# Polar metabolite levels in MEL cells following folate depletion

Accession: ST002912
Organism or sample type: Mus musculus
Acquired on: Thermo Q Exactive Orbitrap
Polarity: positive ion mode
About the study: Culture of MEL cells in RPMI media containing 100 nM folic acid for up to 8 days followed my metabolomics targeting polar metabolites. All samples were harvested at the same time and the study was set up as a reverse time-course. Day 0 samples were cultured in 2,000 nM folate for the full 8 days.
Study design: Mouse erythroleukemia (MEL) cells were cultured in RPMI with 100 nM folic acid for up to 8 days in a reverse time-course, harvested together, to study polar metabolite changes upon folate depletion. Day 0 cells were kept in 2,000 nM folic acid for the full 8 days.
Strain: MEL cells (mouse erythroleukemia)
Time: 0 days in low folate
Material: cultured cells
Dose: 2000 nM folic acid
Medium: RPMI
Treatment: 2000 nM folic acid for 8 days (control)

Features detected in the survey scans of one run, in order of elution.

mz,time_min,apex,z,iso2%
534.761,19.67,1.1e5,-,-
196.938,19.67,9.8e4,-,-
240.886,19.67,9.2e4,-,-
596.786,19.67,9.1e4,-,-
578.750,19.67,9.0e4,-,-
414.820,19.67,8.3e4,-,-
718.723,19.67,8.1e4,-,-
616.706,19.67,7.7e4,-,-
550.735,19.67,7.5e4,-,-
556.767,19.67,6.5e4,-,-
190.107,19.67,6.1e4,-,-
328.866,19.67,4.9e5,1,15
428.796,19.67,3.4e5,1,26
534.786,19.67,7.9e4,-,-
388.803,19.69,6.1e5,1,18
450.804,19.69,2.3e5,-,-
178.903,19.69,1.6e5,-,-
512.804,19.69,1.5e5,-,-
218.895,19.69,1.4e5,-,-
122.945,19.69,7.6e4,-,-
184.073,19.69,7.5e4,-,-
244.190,19.69,7.3e4,-,-
634.742,19.69,7.1e4,-,-
119.040,19.69,6.7e4,-,-
182.925,19.69,6.1e4,-,-
594.725,19.69,5.7e4,-,-
366.821,19.69,6.3e5,1,20
444.770,19.69,2.2e5,-,-
306.883,19.69,1.5e5,-,-
304.862,19.69,8.0e4,-,-
446.768,19.69,7.3e4,-,-
80.954,19.71,2.9e5,-,-
428.822,19.71,2.6e5,-,-
244.883,19.71,2.5e5,-,-
510.742,19.71,2.4e5,-,-
156.945,19.71,2.1e5,-,-
574.804,19.71,1.9e5,-,-
488.761,19.71,1.5e5,-,-
234.869,19.71,1.5e5,-,-
612.760,19.71,1.3e5,-,-
550.760,19.71,1.2e5,-,-
650.715,19.71,8.7e4,-,-
468.776,19.71,8.1e4,-,-
712.715,19.71,7.8e4,-,-
528.714,19.71,7.6e4,-,-
694.679,19.71,6.8e4,-,-
610.697,19.71,6.2e4,-,-
490.758,19.71,6.1e4,-,-
734.698,19.71,6.0e4,-,-
528.778,19.72,2.0e5,-,-
526.716,19.72,1.8e5,-,-
462.742,19.72,6.6e4,-,-
96.928,19.74,8.5e5,-,-
404.777,19.74,5.0e5,1,28
466.778,19.74,2.5e5,-,-
590.778,19.74,2.4e5,-,-
238.891,19.74,1.8e5,-,-
628.734,19.74,1.5e5,-,-
566.733,19.74,1.2e5,-,-
728.689,19.74,1.1e5,-,-
750.671,19.74,9.9e4,-,-
406.840,19.74,9.3e4,-,-
300.841,19.74,8.8e4,-,-
116.071,19.74,7.3e4,-,-
430.820,19.74,7.0e4,-,-
626.671,19.74,6.5e4,-,-
212.912,19.74,6.5e4,-,-
592.777,19.74,6.4e4,-,-
286.835,19.74,6.0e4,-,-
382.795,19.74,8.5e5,1,27
344.839,19.76,6.4e5,-,-
542.690,19.76,1.7e5,-,-
504.734,19.76,1.7e5,-,-
176.865,19.76,1.4e5,-,-
346.837,19.76,1.4e5,-,-
646.706,19.76,1.0e5,-,-
544.688,19.76,1.0e5,-,-
604.690,19.76,8.0e4,-,-
300.850,19.76,7.3e4,-,-
768.643,19.76,6.7e4,-,-
530.777,19.76,6.6e4,-,-
478.716,19.76,6.6e4,-,-
340.803,19.77,2.6e5,-,-
446.793,19.77,1.1e5,-,-
444.796,19.79,3.6e5,-,-
320.836,19.79,1.3e5,-,-
484.749,19.79,1.2e5,-,-
324.855,19.79,9.7e4,-,-
666.689,19.79,8.4e4,-,-
746.663,19.79,8.3e4,-,-
630.732,19.79,6.0e4,-,-
420.751,19.81,4.5e5,1,35
606.752,19.81,3.3e5,-,-
262.855,19.81,2.8e5,-,-
544.752,19.81,2.7e5,1,39
482.752,19.81,2.7e5,-,-
460.745,19.81,1.9e5,-,-
160.908,19.81,1.7e5,-,-
582.708,19.81,1.6e5,-,-
243.980,19.81,1.4e5,-,-
608.751,19.81,1.3e5,-,-
332.162,19.81,1.0e5,-,-
506.796,19.81,9.8e4,-,-
228.232,19.81,7.2e4,-,-
506.732,19.81,6.5e4,-,-
882.574,19.81,6.0e4,-,-
251.054,19.81,5.8e4,-,-
520.708,19.82,2.2e5,-,-
476.718,19.82,1.3e5,-,-
138.919,19.84,7.9e5,-,-
322.857,19.84,5.0e5,-,-
644.708,19.84,2.1e5,-,-
302.809,19.84,1.7e5,-,-
558.663,19.84,1.4e5,-,-
744.664,19.84,1.2e5,-,-
682.663,19.84,1.1e5,-,-
220.864,19.84,1.1e5,-,-
524.768,19.84,1.1e5,-,-
522.706,19.84,8.3e4,-,-
720.619,19.84,7.5e4,-,-
584.705,19.84,7.1e4,-,-
560.661,19.84,7.0e4,-,-
402.765,19.84,6.8e4,-,-
684.661,19.84,6.4e4,-,-
252.048,19.84,6.1e4,-,-
316.814,19.84,8.1e4,-,-
460.770,19.86,7.8e5,1,37
622.726,19.86,5.3e5,-,-
436.725,19.86,4.2e5,-,-
660.682,19.86,3.5e5,-,-
498.726,19.86,3.5e5,1,-
760.637,19.86,2.5e5,-,-
624.724,19.86,2.5e5,-,-
422.814,19.86,2.3e5,-,-
662.680,19.86,2.1e5,-,-
438.723,19.86,1.8e5,-,-
160.894,19.86,1.7e5,-,-
238.875,19.86,1.6e5,-,-
798.593,19.86,1.6e5,-,-
782.619,19.86,1.5e5,-,-
492.691,19.86,1.4e5,-,-
179.876,19.86,1.2e5,-,-
636.637,19.86,1.1e5,-,-
480.740,19.86,8.7e4,-,-
494.690,19.86,8.4e4,-,-
576.635,19.86,8.2e4,-,-
620.663,19.86,8.1e4,-,-
736.594,19.86,8.0e4,-,-
579.702,19.86,7.5e4,-,-
844.618,19.86,6.9e4,-,-
424.812,19.86,6.9e4,-,-
722.681,19.86,6.4e4,-,-
820.572,19.86,5.9e4,-,-
176.888,19.86,5.8e4,-,-
522.770,19.86,2.4e5,-,-
356.777,19.88,4.1e5,1,13
362.811,19.88,3.6e5,-,-
562.724,19.88,2.0e5,-,-
600.680,19.88,1.2e5,-,-
800.592,19.88,1.1e5,-,-
700.635,19.88,1.0e5,-,-
178.865,19.88,7.9e4,-,-
898.548,19.88,7.4e4,-,-
900.547,19.88,6.4e4,-,-
711.657,19.88,6.4e4,-,-
277.834,19.89,8.5e4,-,-
176.867,19.91,3.7e5,-,-
500.723,19.91,1.7e5,-,-
776.611,19.91,1.5e5,-,-
538.680,19.91,9.7e4,-,-
176.812,19.91,9.0e4,-,-
860.593,19.91,7.4e4,-,-
580.698,19.91,6.8e4,-,-
176.796,19.91,5.8e4,-,-
418.740,19.91,6.9e4,-,-
438.788,19.93,6.1e5,-,-
560.726,19.93,4.7e5,1,-
676.655,19.93,3.6e5,1,64
640.698,19.93,2.7e5,-,-
536.682,19.93,2.1e5,-,-
598.681,19.93,2.0e5,-,-
540.742,19.93,1.6e5,-,-
516.698,19.93,1.5e5,1,29
762.636,19.93,1.5e5,-,-
616.653,19.93,1.2e5,-,-
554.653,19.93,1.0e5,-,-
714.611,19.93,9.9e4,-,-
642.697,19.93,9.8e4,-,-
738.654,19.93,8.8e4,-,-
652.611,19.93,8.3e4,-,-
680.654,19.93,7.1e4,-,-
332.788,19.94,1.4e5,-,-
638.700,19.96,5.9e5,-,-
372.751,19.96,3.6e5,1,19
514.700,19.96,3.5e5,-,-
538.744,19.96,2.9e5,-,-
440.786,19.96,2.3e5,-,-
318.783,19.96,2.0e5,-,-
280.827,19.96,1.4e5,-,-
552.656,19.96,1.4e5,-,-
380.783,19.96,1.3e5,-,-
574.637,19.96,1.2e5,-,-
836.548,19.96,1.1e5,-,-
814.566,19.96,9.3e4,-,-
418.756,19.96,9.0e4,-,-
508.665,19.96,8.7e4,-,-
178.867,19.96,8.0e4,-,-
716.610,19.96,7.2e4,-,-
98.926,19.96,6.5e4,-,-
740.654,19.96,6.3e4,-,-
780.611,19.96,6.2e4,-,-
588.690,19.96,6.0e4,-,-
838.610,19.96,5.7e4,-,-
370.753,19.96,8.3e5,-,-
336.810,19.96,1.8e5,-,-
250.051,19.98,7.7e5,-,-
180.871,19.98,7.5e5,-,-
416.741,19.98,4.8e5,-,-
576.700,19.98,4.7e5,1,45
452.699,19.98,3.0e5,-,-
614.655,19.98,2.2e5,-,-
140.917,19.98,1.4e5,-,-
698.637,19.98,1.4e5,-,-
454.697,19.98,1.3e5,-,-
778.610,19.98,1.1e5,-,-
429.239,19.98,1.0e5,-,-
156.042,19.98,9.1e4,-,-
252.048,19.98,7.9e4,-,-
198.923,19.98,7.7e4,-,-
280.844,19.98,6.7e4,-,-
112.931,19.98,6.4e4,-,-
592.609,19.98,6.3e4,-,-
816.566,19.98,5.9e4,-,-
254.865,20.00,2.9e5,-,-
198.898,20.00,2.5e5,-,-
250.843,20.00,2.1e5,-,-
236.838,20.00,1.3e5,-,-
590.610,20.00,1.0e5,-,-
252.841,20.00,5.8e4,-,-
176.883,20.03,2.5e5,-,-
661.682,20.03,6.0e4,-,-
176.868,20.05,3.0e5,-,-
256.863,20.05,7.3e4,-,-
194.877,20.08,3.1e5,-,-
232.040,20.08,9.8e4,-,-
174.917,20.08,6.2e4,-,-
216.909,20.08,6.2e4,-,-
172.919,20.13,2.9e5,-,-
277.094,20.15,8.2e4,-,-
176.885,20.17,1.4e5,-,-
257.153,20.37,6.3e4,-,-
322.832,20.48,7.5e4,-,-
266.865,20.63,1.7e5,-,-
306.858,20.63,5.9e4,-,-
